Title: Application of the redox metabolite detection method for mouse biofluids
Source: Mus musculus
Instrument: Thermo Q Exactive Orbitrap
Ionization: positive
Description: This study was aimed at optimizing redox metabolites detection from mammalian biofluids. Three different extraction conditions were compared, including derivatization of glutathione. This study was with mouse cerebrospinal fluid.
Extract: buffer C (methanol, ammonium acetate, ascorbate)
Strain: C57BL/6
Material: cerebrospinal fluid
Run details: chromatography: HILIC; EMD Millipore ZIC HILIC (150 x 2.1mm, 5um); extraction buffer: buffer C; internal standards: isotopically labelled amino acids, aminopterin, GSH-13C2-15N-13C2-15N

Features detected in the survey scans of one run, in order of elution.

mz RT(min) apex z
846.751 3.86 2.8e4 -
682.596 3.86 2.7e4 -
361.222 3.86 2.1e4 -
169.086 3.86 1.9e4 -
168.065 3.89 5.3e4 -
614.482 3.89 3.9e4 -
153.127 3.89 3.8e4 -
354.123 3.89 3.3e4 -
768.704 3.89 3.0e4 -
111.055 3.89 2.5e4 -
79.021 3.89 2.3e4 -
181.122 3.89 2.3e4 -
200.201 3.89 2.1e4 -
180.110 3.89 1.9e4 -
346.310 3.89 1.9e4 -
232.154 3.89 1.8e4 -
336.105 3.91 2.6e4 -
835.755 3.91 2.5e4 -
138.091 3.91 2.5e4 -
616.477 3.91 2.3e4 -
195.138 3.91 1.8e4 -
907.769 3.91 1.8e4 -
139.018 3.94 5.5e4 -
838.781 3.94 3.4e4 -
156.102 3.94 2.7e4 -
654.565 3.94 2.7e4 -
760.217 3.94 2.5e4 -
376.305 3.94 1.9e4 -
410.186 3.96 2.5e4 -
278.247 3.96 1.9e4 -
257.076 3.99 5.1e4 -
171.076 3.99 3.8e4 -
212.164 3.99 2.8e4 -
111.092 3.99 2.8e4 -
189.148 3.99 2.3e4 -
338.341 3.99 2.1e4 -
311.196 3.99 2.0e4 -
319.284 4.01 3.0e4 -
388.341 4.01 2.0e4 -
249.205 4.01 1.8e4 -
